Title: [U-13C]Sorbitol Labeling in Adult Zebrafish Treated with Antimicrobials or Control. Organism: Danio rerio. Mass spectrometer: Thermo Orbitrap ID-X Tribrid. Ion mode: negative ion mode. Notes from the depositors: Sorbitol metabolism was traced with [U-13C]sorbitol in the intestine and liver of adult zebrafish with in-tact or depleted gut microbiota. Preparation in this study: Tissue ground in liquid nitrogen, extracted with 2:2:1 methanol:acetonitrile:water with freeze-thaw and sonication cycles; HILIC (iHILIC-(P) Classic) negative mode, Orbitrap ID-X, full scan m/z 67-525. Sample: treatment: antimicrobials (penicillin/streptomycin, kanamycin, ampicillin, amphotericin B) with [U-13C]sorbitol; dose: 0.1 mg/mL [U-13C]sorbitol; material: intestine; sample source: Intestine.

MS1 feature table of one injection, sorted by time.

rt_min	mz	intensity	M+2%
13.37	543.945	1.1e4	-
13.37	132.946	7.6e3	-
13.37	159.965	5.5e3	-
13.37	506.890	5.0e3	-
13.37	490.858	4.7e3	-
13.37	143.970	4.2e3	-
13.38	354.943	2.6e4	-
13.38	452.902	4.6e3	-
13.38	78.959	5.4e4	-
13.38	312.933	1.3e4	-
13.38	426.023	9.1e3	-
13.38	212.957	5.0e3	-
13.39	450.923	2.5e4	30
13.40	156.994	1.4e5	-
13.40	78.959	6.8e4	-
13.40	256.950	7.2e3	-
13.40	310.899	5.0e3	-
13.41	255.971	9.3e3	-
13.41	176.962	8.2e3	-
13.41	410.910	6.0e3	-
13.42	158.995	1.3e4	-
13.42	174.949	9.8e3	-
13.42	348.846	6.4e3	-
13.42	548.900	4.6e3	-
13.43	353.949	1.1e4	-
13.43	446.823	7.7e3	-
13.43	354.924	5.8e3	-
13.43	157.998	5.6e3	-
13.43	273.937	4.5e3	-
13.43	97.977	4.2e3	-
13.43	408.868	1.5e5	15
13.43	158.994	5.9e4	-
13.43	464.789	4.0e4	-
13.43	506.844	3.0e4	24
13.43	390.875	4.8e3	-
13.44	426.833	6.6e4	-
13.44	562.766	1.0e4	-
13.44	274.932	9.6e3	-
13.44	217.005	9.4e3	-
13.44	201.025	8.8e3	-
